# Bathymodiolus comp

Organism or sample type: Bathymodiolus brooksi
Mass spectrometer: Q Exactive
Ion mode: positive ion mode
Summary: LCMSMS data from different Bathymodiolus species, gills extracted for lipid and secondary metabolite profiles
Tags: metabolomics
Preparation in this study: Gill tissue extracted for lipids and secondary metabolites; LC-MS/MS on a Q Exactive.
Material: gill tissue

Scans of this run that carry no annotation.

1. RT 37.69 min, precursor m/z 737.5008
737.5026 999
667.5330 25
457.6631 22
389.7923 24
90.9771 51
89.0596 25
59.0497 20

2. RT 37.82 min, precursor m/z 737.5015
737.5027 999
433.1447 21
271.1094 17
165.0001 21
105.0286 18
90.9769 17
89.9950 19
59.0498 26

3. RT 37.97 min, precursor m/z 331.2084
331.2087 999
302.8667 220
284.8562 60
270.2696 126
269.2665 906
268.2632 138
258.8770 183
240.8661 37
98.9845 191

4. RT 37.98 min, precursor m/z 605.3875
605.3879 999
405.4859 15
215.1212 15
110.1166 12
90.9768 16
67.0742 111
59.0497 24
50.9387 13

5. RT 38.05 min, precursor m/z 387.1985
387.1968 504
321.1407 112
287.1463 810
274.9528 999
263.0891 160
256.9420 185
247.0939 150
212.9523 210
149.0233 289
60.0816 84

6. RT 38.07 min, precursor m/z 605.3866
605.3869 999
366.7770 18
364.7816 15
90.9769 32
89.0601 27
59.0497 21
54.0075 14

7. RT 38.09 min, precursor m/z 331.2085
331.2086 999
302.8666 216
284.8559 55
270.2697 124
269.2666 858
268.2631 131
258.8770 177
240.8662 32
98.9845 202

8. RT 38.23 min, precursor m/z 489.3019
489.3001 999
447.2800 26
445.2697 61
409.2289 63
377.1873 165
362.7804 24
336.8037 35
321.1256 59
176.9921 31
90.9768 20

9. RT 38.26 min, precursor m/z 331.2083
331.2086 993
302.8667 230
284.8560 65
270.2695 123
269.2665 999
268.2632 139
258.8770 190
240.8670 34
98.9845 199

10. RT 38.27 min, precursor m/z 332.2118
332.2123 999
304.8645 448
303.8674 142
286.8539 133
270.2697 540
269.2666 156
260.8748 383
259.8777 117
242.8641 59
98.9845 197

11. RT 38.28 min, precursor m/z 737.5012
737.5023 999
688.4357 25
520.6219 19
511.2945 20
485.1920 20
209.8574 18
90.9773 36
81.0704 20
80.9484 19
59.0499 34

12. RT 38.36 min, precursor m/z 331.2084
331.2086 999
302.8666 237
284.8562 68
270.2697 127
269.2666 902
268.2631 142
258.8770 193
240.8661 35
98.9845 187

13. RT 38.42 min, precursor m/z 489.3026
489.3002 999
447.2847 35
445.2675 45
433.2521 46
409.2277 59
378.1909 55
377.1872 515
321.1246 213
265.0612 34
57.0706 31

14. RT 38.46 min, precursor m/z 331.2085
331.2086 999
302.8666 238
284.8561 65
270.2695 128
269.2665 878
268.2631 135
258.8769 209
240.8659 34
98.9845 182

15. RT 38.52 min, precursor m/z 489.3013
489.3005 999
447.2813 26
445.2688 48
409.2290 43
378.1881 24
377.1869 183
362.7803 22
336.8027 32
321.1248 74
176.9923 30

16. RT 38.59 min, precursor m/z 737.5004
737.5016 999
665.3810 20
568.8878 22
562.2681 19
551.5391 18
500.0661 21
438.2635 17
262.8346 16
90.9772 67
59.0499 62

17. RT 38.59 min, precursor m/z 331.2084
331.2086 999
303.8676 27
302.8666 227
284.8558 61
270.2697 134
269.2665 876
268.2632 122
258.8769 189
240.8662 34
98.9845 174

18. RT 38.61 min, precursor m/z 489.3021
489.2999 999
447.2839 32
446.2697 25
445.2700 52
409.2287 58
377.1871 142
336.8029 41
321.1250 52
176.9921 36
67.0744 27

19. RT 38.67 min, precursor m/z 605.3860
605.3865 999
324.0800 10
311.2932 21
190.9185 11
90.9769 26
89.0601 21
87.0445 13
59.0498 15

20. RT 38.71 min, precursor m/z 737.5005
737.5016 999
345.1757 26
90.9772 41
59.0499 21

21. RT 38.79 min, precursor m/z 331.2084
331.2085 999
302.8665 240
284.8557 57
270.2694 132
269.2665 889
268.2629 131
258.8769 199
240.8657 32
98.9845 185

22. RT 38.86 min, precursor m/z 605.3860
605.3868 999
574.7952 13
491.2538 16
325.2346 12
190.1222 13
90.9770 23
59.0498 24

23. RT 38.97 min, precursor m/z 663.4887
383.2126 64
365.2031 48
363.1867 124
347.1927 65
346.1776 46
345.1763 999
343.1611 108
90.9771 46
59.0498 107
57.0706 69

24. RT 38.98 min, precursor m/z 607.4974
360.2488 57
359.2464 512
342.2395 81
341.2360 999
323.2243 224
90.9771 54
59.0498 77

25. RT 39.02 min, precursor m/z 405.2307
405.2311 999
363.2793 23
362.2807 31
345.2111 17
336.8022 21
300.8676 21
256.8785 17
120.9810 35
102.9706 64
84.9601 280

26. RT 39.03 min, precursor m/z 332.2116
332.2121 999
304.8643 440
303.8672 155
286.8535 133
270.2695 516
269.2666 147
268.2632 63
260.8746 395
259.8772 125
98.9845 169

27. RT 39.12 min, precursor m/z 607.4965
360.2484 35
359.2468 499
342.2405 118
341.2357 999
323.2237 145
89.0602 34
59.0499 73

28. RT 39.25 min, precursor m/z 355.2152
355.2141 289
342.2388 58
341.2359 713
323.2240 153
285.0090 56
262.2527 51
120.9809 99
102.9706 262
91.0579 73
84.9602 999

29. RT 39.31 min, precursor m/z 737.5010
737.5000 999
601.0457 64
496.8475 24
361.1670 17
345.1750 35
307.1807 24
185.0441 18
90.9772 38
59.0498 24

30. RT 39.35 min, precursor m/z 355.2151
355.2144 292
341.2358 421
323.2240 85
120.9809 90
102.9705 211
91.0579 43
84.9601 999
57.0707 35

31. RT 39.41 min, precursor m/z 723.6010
723.5982 999
629.7834 17
486.1262 22
430.2875 19
321.2545 19
270.8224 16
192.8031 19
114.8867 16
90.9769 32

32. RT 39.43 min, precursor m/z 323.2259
323.2246 788
295.8364 89
294.8355 806
269.8921 94
263.2175 94
262.2140 999
250.8457 68
232.8356 132
66.9339 68
59.0499 93

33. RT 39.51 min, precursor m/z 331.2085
331.2087 999
302.8666 219
284.8560 63
270.2696 130
269.2665 858
268.2631 139
258.8770 197
240.8663 30
98.9845 185

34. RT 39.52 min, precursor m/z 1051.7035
1051.7014 999
797.4799 31
796.4645 15
795.4644 54

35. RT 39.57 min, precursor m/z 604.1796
422.2617 999
421.2637 389
420.2627 989
419.2687 362
418.2661 972
404.2506 290
402.2530 273
400.2552 340
336.3261 164
319.2999 173

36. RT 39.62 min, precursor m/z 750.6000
471.1431 38
414.2679 96
413.2661 999
317.1459 35
301.1404 183
90.9773 40
66.9870 56
66.9833 88
59.0499 43

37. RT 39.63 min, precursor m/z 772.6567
436.3270 126
435.3226 999
360.3229 202
184.0737 74
90.9768 91
59.0498 102

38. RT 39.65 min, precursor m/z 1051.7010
1051.7028 999
797.4763 33
796.4739 14
795.4626 51

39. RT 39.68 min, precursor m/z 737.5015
737.5018 999
698.1338 24
693.1822 23
653.6455 20
640.3206 19
574.9404 20
459.2460 21
270.1472 19
90.9775 43
59.0498 32

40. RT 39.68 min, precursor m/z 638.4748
302.1437 55
301.1407 999
90.9769 65
59.0497 59

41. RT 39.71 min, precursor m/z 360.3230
360.3236 999
334.8080 50

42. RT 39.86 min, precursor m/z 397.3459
397.3417 604
379.3358 355
345.1762 395
245.1896 339
227.1795 333
111.1170 779
109.1013 631
95.0859 544
81.0705 362
69.0705 999

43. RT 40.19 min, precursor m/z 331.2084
331.2086 999
302.8666 209
284.8562 57
270.2697 120
269.2665 826
268.2632 110
258.8769 180
240.8665 30
98.9845 156

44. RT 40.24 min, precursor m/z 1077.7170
1077.7175 999
966.6837 8
823.4999 22
795.4663 65
442.5199 8
307.9849 6
226.9498 7
90.9770 12

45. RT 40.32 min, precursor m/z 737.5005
737.5020 999
729.1123 22
644.4541 23
446.0814 18
421.4744 23
115.1311 21
90.9772 29
81.0277 19
59.0498 109

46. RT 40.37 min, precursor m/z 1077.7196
1077.7189 999
1056.8064 7
823.5068 14
795.4643 67
158.9642 7
90.9771 10

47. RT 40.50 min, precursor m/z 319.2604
305.8656 97
304.8641 758
290.8404 999
286.8535 124
260.8751 888
246.8494 72
242.8633 115
228.8379 100
223.9931 64
180.8643 80

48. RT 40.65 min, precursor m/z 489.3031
489.3003 999
445.2648 20
409.2288 38
377.1865 14
362.7811 19
340.7972 18
338.7991 9
336.8024 31
176.9917 15
90.9767 13

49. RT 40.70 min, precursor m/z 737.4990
737.5025 999
250.7987 20
207.0169 18
90.9774 38
68.8898 19
59.0499 91

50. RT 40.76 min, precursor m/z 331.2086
331.2088 999
302.8669 228
284.8562 58
270.2697 121
269.2667 861
268.2633 127
258.8770 189
240.8667 33
98.9846 193

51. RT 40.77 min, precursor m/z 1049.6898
1049.6873 999
1031.8851 8
1028.7040 7
795.4608 78
777.1312 8
747.9149 7
681.4353 34
650.5830 6
338.3473 7
90.9773 13

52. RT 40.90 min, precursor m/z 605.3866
605.3864 999
525.3058 13
369.7340 14
366.7784 12
155.0238 10
111.9104 11
111.1352 10
90.9768 43
80.9483 15
59.0497 16

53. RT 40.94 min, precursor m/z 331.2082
331.2087 999
303.8680 28
302.8667 227
284.8560 61
270.2695 128
269.2666 820
268.2633 120
258.8770 203
240.8666 34
98.9845 156

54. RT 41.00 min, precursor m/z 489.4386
489.4385 999
409.2283 7

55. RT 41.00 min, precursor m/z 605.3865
605.3868 999
457.2440 10
420.2601 11
406.3171 13
366.7875 11
364.8929 10
90.9771 25
89.0599 17
80.9480 11
59.0498 19

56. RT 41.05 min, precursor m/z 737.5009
737.5013 999
733.3690 16
313.3514 16
246.8158 18
184.0747 23
101.0599 22
90.9771 64
73.0289 16
59.0499 38

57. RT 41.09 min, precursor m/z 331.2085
331.2086 999
302.8666 231
284.8565 67
270.2696 119
269.2665 796
268.2632 118
258.8770 195
240.8664 29
98.9845 162

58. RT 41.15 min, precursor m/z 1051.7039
1051.7035 999
795.4640 11
777.4614 6
681.4290 7
565.2298 6
267.2115 6
257.2811 5
90.9772 26

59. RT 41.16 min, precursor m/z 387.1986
387.1965 536
321.1399 96
287.1463 918
274.9527 999
263.0891 142
256.9418 224
247.0939 175
212.9522 205
149.0232 260
57.0707 81

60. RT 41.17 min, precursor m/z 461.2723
461.2706 999
389.2530 48
371.2397 35
359.0283 240
287.1452 23
167.0555 52
91.0579 55
90.9771 39
89.0600 23
73.0474 20

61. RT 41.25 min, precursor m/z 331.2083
331.2086 999
302.8668 239
284.8562 58
270.2697 112
269.2665 819
268.2633 113
258.8769 203
98.9845 156

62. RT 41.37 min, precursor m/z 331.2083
331.2088 999
302.8669 206
284.8556 59
270.2699 116
269.2667 849
268.2632 137
258.8772 178
240.8666 39
98.9846 189

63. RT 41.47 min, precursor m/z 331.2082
331.2086 999
302.8667 251
284.8559 72
270.2697 118
269.2665 835
268.2631 128
258.8768 201
240.8659 38
98.9845 152

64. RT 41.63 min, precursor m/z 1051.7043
1051.7028 999
683.4457 6
90.9772 13

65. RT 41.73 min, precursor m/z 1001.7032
584.3990 101
583.3965 999
579.7930 31
442.2998 91
441.2972 973

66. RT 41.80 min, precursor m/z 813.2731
324.8875 999
323.8911 213
322.8889 259
312.8874 193
306.8767 466
305.8802 100
304.8788 135
294.8762 154
262.8869 186
184.0732 782

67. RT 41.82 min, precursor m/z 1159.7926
600.3954 120
599.3913 962
598.3796 77
597.3763 65
585.4051 34
584.4005 242
583.3966 999
581.3824 80

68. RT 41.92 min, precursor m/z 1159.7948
600.3943 124
599.3910 947
598.3788 74
597.3776 63
585.4025 37
584.4002 250
583.3964 999
581.3807 79

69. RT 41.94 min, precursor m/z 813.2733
324.8874 999
323.8908 182
322.8896 239
312.8869 211
306.8769 535
305.8809 101
304.8779 138
294.8763 165
262.8874 114
184.0732 727

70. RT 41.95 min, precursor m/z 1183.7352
623.3271 322
515.2852 308
503.2855 354
379.3360 384
315.0046 311
296.9944 717
284.9944 684
242.9841 999
194.9629 512
182.9628 564

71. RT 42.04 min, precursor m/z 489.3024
489.2999 999
409.2279 32
366.7753 17
364.7779 18
362.7793 20
340.7951 18
338.7978 6
336.8028 39
334.8035 6
90.9768 7

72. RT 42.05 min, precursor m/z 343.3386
283.2459 82
282.2780 103
282.2426 999
274.8725 70
105.0734 114
93.0370 294
91.0578 247
77.0422 132
75.0266 91
73.0474 71

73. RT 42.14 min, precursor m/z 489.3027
489.3001 999
409.2306 35
366.7758 16
364.7773 14
362.7802 25
340.7967 21
338.7990 15
336.8015 33
272.8730 15
66.9908 26

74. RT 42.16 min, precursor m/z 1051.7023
1051.7020 999
797.4769 12
796.4683 10
795.4647 27
683.4461 15
682.4362 17
681.4333 11

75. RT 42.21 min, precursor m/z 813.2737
324.8873 999
323.8915 176
322.8905 265
312.8871 212
306.8767 539
304.8792 144
294.8760 177
262.8870 180
184.0731 941
59.0498 92

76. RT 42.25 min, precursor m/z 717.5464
717.5483 999
583.3997 15
184.0732 305
157.0829 12
133.0859 12
101.0601 40
86.0972 9
71.0858 10
69.0704 10
59.0500 65

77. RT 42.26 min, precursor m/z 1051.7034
1051.7029 999
797.4786 13
796.4709 6
795.4645 36
683.4459 16
682.4404 11
681.4318 8

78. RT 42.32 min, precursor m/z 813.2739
354.8981 136
324.8873 999
323.8896 204
322.8888 314
312.8861 253
306.8762 461
304.8788 164
294.8781 164
262.8871 157
184.0732 792

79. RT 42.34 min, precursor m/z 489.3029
489.3001 999
409.2291 46
366.7762 17
364.7769 19
362.7817 32
340.7959 9
338.7995 19
336.8028 43
334.8051 15
90.9766 20

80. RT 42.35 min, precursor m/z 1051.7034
1051.7030 999
797.4802 16
796.4693 7
795.4655 30
683.4465 19
682.4324 9
681.4333 10

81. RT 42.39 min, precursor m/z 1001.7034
841.1230 34
584.4009 142
583.3960 966
580.2892 48
579.7910 107
579.2950 44
571.2854 39
442.3004 128
441.2975 999
90.9767 34

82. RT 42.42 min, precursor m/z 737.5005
737.5004 999
641.2574 17
595.4819 19
583.4132 17
534.3209 18
448.2086 17
438.3629 17
280.9488 19
90.9770 61
59.0498 69

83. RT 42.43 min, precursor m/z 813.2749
324.8873 999
323.8896 104
322.8893 221
312.8873 240
306.8767 605
304.8796 110
294.8777 114
262.8878 129
184.0734 543
59.0498 111

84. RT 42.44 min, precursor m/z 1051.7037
1051.7030 999
798.4781 6
797.4805 17
796.4687 8
795.4645 20
683.4488 11
682.4345 6
681.4337 13

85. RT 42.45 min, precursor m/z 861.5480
659.3756 39
622.6481 30
584.3994 157
583.4896 42
583.3962 999
301.1409 701

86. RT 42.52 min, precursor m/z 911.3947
585.4030 88
584.3992 344
583.3962 999
577.7938 44
350.9866 73
67.0248 84

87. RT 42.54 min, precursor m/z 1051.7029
1051.7023 999
797.4780 22
796.4708 7
795.4601 14
683.4478 12
682.4368 13
681.4343 20

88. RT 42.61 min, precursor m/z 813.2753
354.8992 67
324.8875 999
323.8927 145
322.8879 224
312.8883 174
306.8764 538
304.8790 67
294.8774 168
262.8872 122
184.0732 540

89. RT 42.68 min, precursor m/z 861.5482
609.5675 37
584.3987 146
583.3958 999
301.1409 686
104.8673 32
90.9771 64

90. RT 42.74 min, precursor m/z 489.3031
489.3002 999
409.2287 38
364.7819 24
362.7803 18
340.7983 17
338.7990 19
336.8023 31
334.8037 19
270.8754 17
66.9688 21

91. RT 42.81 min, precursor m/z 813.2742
324.8878 999
323.8932 79
322.8892 246
312.8869 225
306.8770 571
304.8780 151
294.8773 166
262.8871 88
184.0728 372
90.9770 89

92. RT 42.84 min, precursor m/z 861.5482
584.3994 145
583.3972 999
583.3082 43
533.1285 40
301.1407 518

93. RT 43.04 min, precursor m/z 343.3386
283.2461 82
282.2778 99
282.2426 999
274.8719 88
270.8764 74
105.0732 112
93.0371 346
91.0578 270
77.0423 135
75.0266 98

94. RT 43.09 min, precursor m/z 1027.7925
583.3967 399
468.3904 129
467.3857 999
90.9772 57

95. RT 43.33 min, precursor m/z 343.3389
282.2781 106
282.2426 999
270.8758 75
105.0733 142
97.1015 75
93.0370 404
91.0578 319
77.0423 178
75.0266 118
73.0473 78

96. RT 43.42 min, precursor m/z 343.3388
283.2462 82
282.2787 99
282.2426 999
274.8716 84
270.8759 86
105.0734 153
93.0370 364
91.0578 287
77.0423 140
75.0266 139

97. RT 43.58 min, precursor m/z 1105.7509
1105.7501 999
851.5227 8
795.4639 47
692.9406 6
479.6974 6
454.0244 6
412.6833 6
345.7488 7
158.9639 9
90.9771 13

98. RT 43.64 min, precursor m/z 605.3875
605.3875 999
547.2653 14
457.2509 15
364.7771 17
356.8270 16
278.2483 52
259.2070 14
242.9965 21
94.9903 12
90.9771 29

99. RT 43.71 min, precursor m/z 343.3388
283.2459 78
282.2787 99
282.2428 999
270.8759 83
105.0734 139
93.0371 364
91.0579 273
77.0423 137
75.0267 122
73.0474 77

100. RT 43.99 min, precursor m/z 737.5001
737.5015 999
685.5924 21
600.3057 18
501.7989 20
464.8608 19
269.0516 23
204.0783 19
90.9772 94
66.9559 149
59.0499 26

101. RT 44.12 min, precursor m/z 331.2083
331.2087 999
303.8679 26
302.8667 256
284.8561 71
270.2696 119
269.2666 831
268.2632 121
258.8770 221
240.8659 35
98.9845 165

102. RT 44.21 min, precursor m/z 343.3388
282.2782 90
282.2428 999
274.8719 92
270.8762 75
105.0734 105
93.0371 356
91.0579 293
77.0424 124
75.0267 108
73.0475 79

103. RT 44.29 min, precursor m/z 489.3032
489.3000 999
409.2280 42
366.7748 18
364.7800 28
362.7798 21
340.7968 24
338.7993 24
336.8026 48
270.8759 17
90.9768 21

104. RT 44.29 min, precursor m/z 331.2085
331.2087 999
303.8672 25
302.8666 227
284.8561 61
270.2696 111
269.2666 788
268.2633 120
258.8769 195
240.8663 30
98.9845 155

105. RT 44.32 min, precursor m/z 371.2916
361.2796 100
355.0696 110
303.0200 94
286.0100 89
285.0093 566
268.9784 80
255.0558 78
91.0578 999
90.9771 243
73.0474 244

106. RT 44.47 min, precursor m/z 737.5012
737.5011 999
514.6262 20
496.1747 16
275.7051 21
251.8304 14
90.9773 106
80.9484 21
59.0498 18

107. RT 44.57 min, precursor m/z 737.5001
737.5024 999
536.8365 18
535.1868 20
503.5951 17
413.0311 17
184.0740 17
90.9773 34
67.0550 19
66.9571 142
59.0499 35

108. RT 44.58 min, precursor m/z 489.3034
489.2999 999
409.2282 41
366.7759 21
364.7785 21
362.7819 28
340.7975 22
338.7976 16
336.8012 46
334.8063 25
272.8717 14

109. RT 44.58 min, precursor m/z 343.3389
282.2781 98
282.2427 999
270.8759 88
208.8764 78
105.0734 150
93.0370 406
91.0578 340
77.0423 192
75.0267 135
73.0475 80

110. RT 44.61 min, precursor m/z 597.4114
597.4131 999
495.6806 29
450.5309 26
417.3253 28
177.8378 25
139.0151 37
101.0602 28
90.9772 28
80.9357 27
59.0499 37

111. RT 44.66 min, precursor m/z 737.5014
737.5021 999
680.4753 22
671.0613 21
623.1793 18
608.2516 20
433.7513 18
184.0737 31
90.9773 76
80.9483 28
59.0498 21

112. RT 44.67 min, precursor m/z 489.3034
489.3011 999
409.2285 34
366.7768 20
364.7781 19
362.7815 27
340.7970 23
338.7994 19
336.8023 37
334.8049 23
90.9767 17

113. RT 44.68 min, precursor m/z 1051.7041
1051.7026 999
818.1935 9
739.6330 10
683.4489 18
478.7457 10
474.0956 9
468.2767 9
190.0744 9
142.9383 9
90.9769 17

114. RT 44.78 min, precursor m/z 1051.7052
1051.7029 999
683.4512 11
681.4293 14
627.9616 11
561.1139 10
218.0709 8
211.7506 8
158.9647 8
115.9001 8
90.9773 32

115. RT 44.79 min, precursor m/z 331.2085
331.2087 999
302.8666 263
284.8559 62
270.2696 125
269.2665 827
268.2632 132
258.8770 197
240.8660 37
98.9845 142

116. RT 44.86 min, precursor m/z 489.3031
489.3007 999
409.2283 49
366.7763 22
364.7792 22
362.7837 28
340.7974 19
338.8012 24
336.8035 44
334.8037 18
90.9768 18

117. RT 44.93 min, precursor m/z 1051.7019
1051.7029 999
683.4444 15
681.4362 17
647.1683 9
259.7339 7
109.9566 8
109.9328 7
90.9773 30

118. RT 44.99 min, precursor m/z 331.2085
331.2088 999
302.8669 239
284.8560 65
270.2699 119
269.2667 888
268.2634 130
258.8770 215
240.8666 37
98.9845 161
